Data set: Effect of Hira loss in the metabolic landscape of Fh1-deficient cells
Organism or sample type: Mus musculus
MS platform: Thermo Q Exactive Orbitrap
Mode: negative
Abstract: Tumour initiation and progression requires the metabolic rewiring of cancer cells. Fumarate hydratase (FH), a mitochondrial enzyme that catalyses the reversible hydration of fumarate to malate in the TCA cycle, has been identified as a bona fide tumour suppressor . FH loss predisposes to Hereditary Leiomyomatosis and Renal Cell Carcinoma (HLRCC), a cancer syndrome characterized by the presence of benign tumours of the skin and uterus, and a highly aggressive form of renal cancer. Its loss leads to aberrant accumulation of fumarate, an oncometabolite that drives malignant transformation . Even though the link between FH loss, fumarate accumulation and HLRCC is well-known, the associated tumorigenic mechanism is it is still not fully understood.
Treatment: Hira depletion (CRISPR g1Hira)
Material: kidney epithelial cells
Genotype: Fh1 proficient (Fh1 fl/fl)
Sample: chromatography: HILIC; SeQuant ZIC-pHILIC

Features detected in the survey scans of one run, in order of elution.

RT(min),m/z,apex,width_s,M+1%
1.66,174.049,1.3e5,7,-
1.66,283.008,1.2e5,7,-
1.66,208.065,1.1e5,5,-
1.68,165.020,4.8e5,29,-
1.68,289.088,4.0e5,16,23
1.68,88.040,3.3e5,6,-
1.68,119.035,2.4e5,22,-
1.68,189.077,2.3e5,22,-
1.68,125.900,1.5e5,14,-
1.68,257.067,1.4e5,16,-
1.68,219.102,1.3e5,10,-
1.68,401.188,1.3e5,7,-
1.70,322.078,3.8e5,9,-
1.70,111.009,1.4e5,25,-
1.70,107.934,1.3e5,9,-
1.70,114.056,1.1e5,15,-
1.70,117.056,1.1e5,13,-
1.70,191.083,1.1e5,8,-
1.70,118.918,1.1e5,24,-
1.70,129.033,9.5e4,22,-
1.71,281.100,1.3e6,10,-
1.71,146.083,2.2e5,8,-
1.71,300.028,2.2e5,10,-
1.71,254.081,1.5e5,8,-
1.71,403.557,1.5e5,12,-
1.71,94.993,1.3e5,19,-
1.71,244.130,1.3e5,8,-
1.71,445.201,1.1e5,8,-
1.71,166.061,1.0e5,15,-
1.71,125.025,1.0e5,87,-
1.73,136.992,4.9e5,29,-
1.73,196.073,3.1e5,10,-
1.73,298.030,2.3e5,10,-
1.73,201.041,2.0e5,25,-
1.73,185.065,1.5e5,22,-
1.73,188.011,1.5e5,9,-
1.73,184.109,1.1e5,23,-
1.73,140.036,1.1e5,27,-
1.73,614.356,1.0e5,9,-
1.73,170.046,9.9e4,12,-
1.73,270.739,9.7e4,14,-
1.75,392.070,4.4e5,9,-
1.75,266.741,1.9e5,13,-
1.75,358.119,1.2e5,9,-
1.75,143.916,1.0e5,20,-
1.75,147.066,9.7e4,15,-
1.77,105.961,7.3e5,13,-
1.77,159.066,4.3e5,27,-
1.77,144.067,2.9e5,13,-
1.77,139.052,1.1e5,16,-
1.77,194.050,1.0e5,7,-
1.79,203.104,2.2e5,9,-
1.79,134.047,1.5e5,30,-
1.81,93.035,1.1e6,7,-
1.81,164.036,3.0e5,24,-
1.81,137.036,2.1e5,22,-
1.81,174.077,1.6e5,20,-
1.81,177.023,1.6e5,7,-
1.81,125.900,1.4e5,6,-
1.81,110.072,1.2e5,38,-
1.81,166.045,9.3e4,19,-
1.83,216.088,3.6e5,15,-
1.83,250.037,1.5e5,38,-
1.83,178.816,1.2e5,23,-
1.85,75.008,1.0e6,5,-
1.85,130.051,7.5e5,12,-
1.85,190.072,6.8e5,10,11
1.85,118.051,5.6e5,20,6
1.85,203.002,3.2e5,17,-
1.85,189.034,3.1e5,9,-
1.85,105.936,2.4e5,30,-
1.85,146.046,2.3e5,28,-
1.85,169.850,1.7e5,22,-
1.85,198.861,1.4e5,14,-
1.85,99.056,1.3e5,37,-
1.85,127.051,1.3e5,23,-
1.85,96.978,1.2e5,33,-
1.85,140.920,1.1e5,33,-
1.85,166.062,1.1e5,12,-
1.85,169.062,9.4e4,21,-
1.87,213.056,5.8e5,20,16
1.87,79.956,1.1e5,27,-
1.89,357.048,1.0e6,35,14
1.89,343.064,2.4e5,17,-
1.89,80.917,2.3e5,38,-
1.89,355.099,1.6e5,29,-
1.89,74.025,1.2e5,21,-
1.91,160.062,1.1e6,15,7
1.91,154.037,3.3e5,36,-
1.91,206.047,2.8e5,61,-
1.91,377.143,2.7e5,58,-
1.91,259.131,1.4e5,14,-
1.91,116.035,1.3e5,24,-
1.91,125.900,1.2e5,12,-
1.93,196.864,1.4e5,13,-
1.95,217.083,3.1e5,24,-
1.95,173.958,2.3e5,22,-
1.95,154.064,1.3e5,21,-
1.97,174.955,1.4e5,23,-
2.01,76.012,1.2e6,7,-
2.02,103.999,7.6e5,37,-
2.02,154.948,3.6e5,24,-
2.02,232.925,2.7e5,22,-
2.04,186.974,1.1e5,16,-
2.06,172.992,3.9e5,30,-
2.08,138.020,8.8e5,12,-
2.08,73.029,4.5e5,76,-
2.08,145.124,1.2e5,106,-
2.10,78.919,2.2e5,47,-
2.10,254.883,1.2e5,29,-
2.12,252.885,1.4e5,31,-
2.14,108.996,3.2e5,27,-
2.14,235.954,2.2e5,30,-
2.14,133.087,1.2e5,84,-
2.18,103.999,7.6e5,22,-
2.20,75.026,1.5e5,13,-
2.28,98.949,3.9e5,7,-
2.28,100.946,2.0e5,7,-
2.28,461.161,1.3e5,37,-
2.28,126.905,9.4e4,18,-
2.30,185.155,2.0e5,57,-
2.30,75.026,1.3e5,6,-
2.32,74.992,9.5e4,16,-
2.34,294.180,1.5e5,41,-
2.36,194.906,5.1e5,44,-
2.37,272.884,1.0e5,18,-
2.39,253.218,1.5e5,23,-
2.41,281.249,7.2e5,23,18
2.41,444.200,4.2e5,32,-
2.41,164.083,2.4e5,19,-
2.41,240.144,1.8e5,37,21
2.43,93.035,1.3e6,37,-
2.43,87.045,1.0e6,19,-
2.43,283.265,6.0e5,21,20
2.43,141.067,2.2e5,16,-
2.43,317.140,1.3e5,19,-
2.45,129.092,1.2e6,152,-
2.45,138.020,8.8e5,30,-
2.45,116.929,4.9e5,51,-
2.45,86.000,1.8e5,23,-
2.45,307.167,1.4e5,32,-
2.45,133.066,1.3e5,19,-
2.45,110.000,1.1e5,11,-
2.45,262.145,1.1e5,28,-
2.45,199.007,1.0e5,7,-
2.45,297.244,9.5e4,23,-
2.47,293.177,8.5e5,32,-
2.47,381.204,7.6e5,19,20
2.47,239.093,3.3e5,19,17
2.47,114.936,2.9e5,5,-
2.47,328.156,2.7e5,25,28
2.47,239.112,2.5e5,25,-
2.47,261.114,1.6e5,20,-
2.47,105.990,1.4e5,22,-
2.47,125.900,1.3e5,9,-
2.47,93.009,1.1e5,16,-
2.47,806.592,1.1e5,20,44
2.47,356.172,1.1e5,19,-
2.47,424.210,9.5e4,11,-
2.49,135.971,7.7e5,8,-
2.49,275.093,1.6e5,23,-
2.49,137.025,1.6e5,6,-
2.49,210.114,1.3e5,14,-
2.49,418.188,1.3e5,12,-
2.49,297.154,1.0e5,23,-
2.51,194.119,2.3e5,12,-
2.51,325.157,2.1e5,19,-
2.51,325.185,1.9e5,23,-
2.51,311.169,1.9e5,26,-
2.51,763.562,1.5e5,13,56
2.51,132.868,1.3e5,9,-
2.51,176.818,1.1e5,8,-
2.51,267.110,9.7e4,14,-
2.53,152.072,6.3e5,7,-
2.53,106.041,6.3e5,5,-
2.53,386.183,5.3e5,9,18
2.53,269.104,5.3e5,12,-
2.53,584.359,5.3e5,5,27
2.53,109.041,2.8e5,18,-
2.53,210.077,2.6e5,7,-
2.53,252.136,2.4e5,6,-
2.53,342.135,2.2e5,23,-
2.53,116.935,2.1e5,6,-
2.53,178.816,1.9e5,10,-
2.53,436.284,1.8e5,5,-
2.53,86.025,1.7e5,68,-
2.53,255.088,1.1e5,8,-
2.53,180.813,1.0e5,17,-
2.55,556.327,1.2e6,5,-
2.55,110.025,1.1e6,5,-
2.55,226.109,1.0e6,3,-
2.55,131.072,9.0e5,5,-
2.55,211.062,8.5e5,5,-
2.55,225.077,8.2e5,9,-
2.55,227.093,7.7e5,6,-
2.55,157.087,7.7e5,5,-
2.55,260.130,6.9e5,5,-
2.55,265.149,6.7e5,30,-
2.55,597.307,6.4e5,5,-
2.55,143.072,5.8e5,6,-
2.55,224.093,5.4e5,6,-
2.55,205.051,5.1e5,5,-
2.55,254.104,4.7e5,5,-
2.55,621.306,4.7e5,5,-
2.55,193.051,4.6e5,6,-
2.55,215.093,4.5e5,6,-
2.55,83.025,4.4e5,7,-
2.55,199.098,4.2e5,5,-
2.55,79.956,4.0e5,5,-
2.55,99.009,3.8e5,5,-
2.55,159.030,3.4e5,34,-
2.55,189.132,2.9e5,21,-
2.55,113.061,2.6e5,7,-
2.55,130.931,2.5e5,12,-
2.55,197.082,2.4e5,6,-
2.55,159.103,2.4e5,8,-
2.55,155.072,2.3e5,8,-
2.55,79.955,2.2e5,5,-
2.55,270.099,2.1e5,14,-
2.55,223.109,2.0e5,6,-
2.55,173.082,2.0e5,5,-
2.55,122.033,2.0e5,6,-
2.55,164.036,1.9e5,36,-
2.55,151.040,1.9e5,86,-
2.55,111.045,1.9e5,5,-
2.55,242.104,1.9e5,3,-
2.55,298.130,1.7e5,6,-
2.55,153.056,1.7e5,6,-
2.55,196.062,1.6e5,5,-
2.55,247.138,1.1e5,21,-
2.55,187.098,9.9e4,30,-
2.55,141.056,9.4e4,21,-
2.57,117.056,7.5e5,5,-
2.57,173.046,7.3e5,74,-
2.57,123.902,7.2e5,14,-
2.57,185.046,6.7e5,13,-
2.57,153.072,6.5e5,6,-
2.57,147.067,6.2e5,5,-
2.57,181.062,6.0e5,6,-
2.57,187.109,5.9e5,6,-
2.57,454.319,5.8e5,6,23
2.57,123.057,5.1e5,5,-
2.57,170.083,5.0e5,6,-
2.57,243.088,4.8e5,5,-
2.57,187.061,4.3e5,22,-
2.57,449.368,4.1e5,3,-
2.57,159.067,3.9e5,22,-
2.57,236.093,3.8e5,6,-
2.57,125.036,3.7e5,5,-
2.57,99.056,3.6e5,5,-
2.57,114.020,3.5e5,6,-
2.57,181.071,3.2e5,3,-
2.57,127.040,3.0e5,5,-
2.57,240.088,2.6e5,5,-
2.57,125.900,2.6e5,10,-
2.57,158.083,2.6e5,6,-
2.57,161.082,2.4e5,6,-
2.57,145.051,2.3e5,6,-
2.57,245.067,2.0e5,6,-
2.57,217.072,1.4e5,7,-
2.57,252.088,1.3e5,7,-
2.57,191.093,1.2e5,3,-
2.57,186.077,1.2e5,19,-
2.57,317.125,1.0e5,13,-
2.57,180.034,9.7e4,15,-
2.59,85.029,7.2e5,6,-
2.59,156.067,5.2e5,8,-
2.59,203.057,1.3e5,30,-
2.59,251.104,9.7e4,6,-
2.61,352.157,7.0e5,3,-
2.61,137.036,6.4e5,5,-
2.61,217.120,5.6e5,8,-
2.61,136.041,2.1e5,7,-
2.61,194.050,1.9e5,6,-
2.61,167.852,1.9e5,55,-
2.61,258.146,1.6e5,12,-
2.63,133.992,8.9e5,6,-
2.63,344.131,5.8e5,6,-
2.63,169.850,2.8e5,55,-
2.63,138.056,2.2e5,7,-
2.63,106.041,2.0e5,8,-
2.63,231.063,1.2e5,5,-
2.63,407.293,1.2e5,14,-
2.63,107.934,1.1e5,22,-
2.63,110.072,9.4e4,26,-
2.65,150.056,1.1e6,6,7
2.65,426.287,1.0e6,14,25
2.65,194.046,2.3e5,6,-
2.65,379.155,2.3e5,5,-
2.65,350.018,1.8e5,6,-
2.65,158.046,1.8e5,7,-
2.65,338.173,1.4e5,6,-
2.65,145.014,1.1e5,9,-
2.65,249.991,1.1e5,5,-
2.65,122.061,1.1e5,6,-
2.67,201.088,3.6e5,7,-
2.67,297.110,2.5e5,7,-
2.67,162.023,2.0e5,7,-
2.67,267.092,1.2e5,9,-
2.67,167.054,9.8e4,27,-
2.67,221.094,9.6e4,13,-
2.69,103.040,2.2e5,10,-
2.71,87.045,1.1e6,24,-
2.71,112.041,2.2e5,20,-
2.72,204.067,5.3e5,8,12
2.72,105.936,2.4e5,34,-
2.72,118.051,2.1e5,16,-
2.72,290.064,1.9e5,7,-
2.72,356.111,1.6e5,7,-
2.72,250.037,1.0e5,38,-
2.74,172.958,8.1e5,13,-
2.74,255.089,3.0e5,12,15
2.74,154.948,1.4e5,12,-
2.76,343.064,1.8e5,9,-
2.76,235.954,1.7e5,14,-
2.76,355.099,1.1e5,21,-
2.76,139.052,1.0e5,17,-
2.78,186.041,1.9e5,9,-
2.78,252.088,1.2e5,12,-
2.80,129.039,9.0e5,9,-
2.82,139.007,1.1e6,20,-
2.82,103.999,7.9e5,13,-
2.82,125.900,1.2e5,12,-
2.84,128.942,1.8e5,7,-
2.84,236.060,1.6e5,8,-
2.86,88.040,3.5e5,7,-
2.86,128.030,1.9e5,14,-
2.88,111.020,1.2e6,6,-
2.88,93.035,1.1e6,10,-
2.88,179.035,9.8e5,9,9
2.88,392.070,8.7e5,13,15
2.88,155.046,2.0e5,12,-
2.88,167.054,1.0e5,17,-
2.88,200.003,9.9e4,7,-
2.90,189.034,7.3e5,12,8
2.90,298.030,6.5e5,10,12
2.90,322.078,5.3e5,10,-
2.90,132.013,4.3e5,9,9
2.90,400.055,3.2e5,10,17
2.90,107.050,2.7e5,9,-
2.90,429.192,2.7e5,9,19
2.90,146.083,2.5e5,9,-
2.90,408.145,1.8e5,8,-
2.90,358.119,1.7e5,10,-
2.90,321.082,1.6e5,10,-
2.90,456.237,1.6e5,8,-
2.90,318.029,1.4e5,9,-
2.90,219.102,1.3e5,8,-
2.90,369.129,1.2e5,12,-
2.90,244.100,1.2e5,9,-
2.90,254.081,1.0e5,9,-
2.90,470.047,9.4e4,12,-
2.92,103.999,9.5e5,6,-
2.92,80.965,4.2e5,37,-
2.92,445.201,2.0e5,7,-
2.92,457.220,1.4e5,12,-
2.94,138.020,8.5e5,14,-
2.94,277.018,6.3e5,6,9
2.94,251.068,1.2e5,8,-
2.96,185.013,1.8e5,8,-
2.98,128.030,2.5e5,8,-
2.98,249.064,1.8e5,6,-
2.98,125.900,1.3e5,22,-
2.98,197.013,1.1e5,6,-
3.00,110.976,9.0e5,5,-
3.00,180.034,2.2e5,14,-
3.00,144.030,2.0e5,9,-
3.00,155.002,1.8e5,9,-
3.00,175.062,1.3e5,14,-
3.02,80.965,7.6e5,6,-
3.02,128.030,3.8e5,32,-
3.02,180.042,1.3e5,8,-
3.02,204.088,9.8e4,10,-
3.04,103.999,9.7e5,9,-
3.09,196.073,6.0e5,9,11
3.11,73.029,4.6e5,41,-
3.11,144.067,3.6e5,12,-
3.11,203.104,2.1e5,13,-
3.11,169.062,1.1e5,19,-
3.15,339.984,1.4e5,8,-
3.17,134.048,1.4e5,13,-
3.17,79.956,1.1e5,12,-
3.19,128.031,5.3e5,32,-
3.19,142.051,3.0e5,13,-
3.19,194.046,2.2e5,10,-
3.19,202.073,9.7e4,10,-
3.19,167.054,9.4e4,17,-
3.21,93.035,1.2e6,21,-
3.21,190.037,2.3e5,12,-
3.23,216.088,3.5e5,17,-
3.23,147.045,1.2e5,12,-
3.25,138.020,9.3e5,30,-
3.27,84.951,6.0e5,8,-
3.27,196.029,2.2e5,10,-
3.27,256.920,1.8e5,7,-
3.27,128.043,1.2e5,38,-
3.29,199.073,1.3e5,12,-
3.29,152.072,1.0e5,10,-
3.31,80.965,6.4e5,21,-
3.31,150.023,1.4e5,13,-
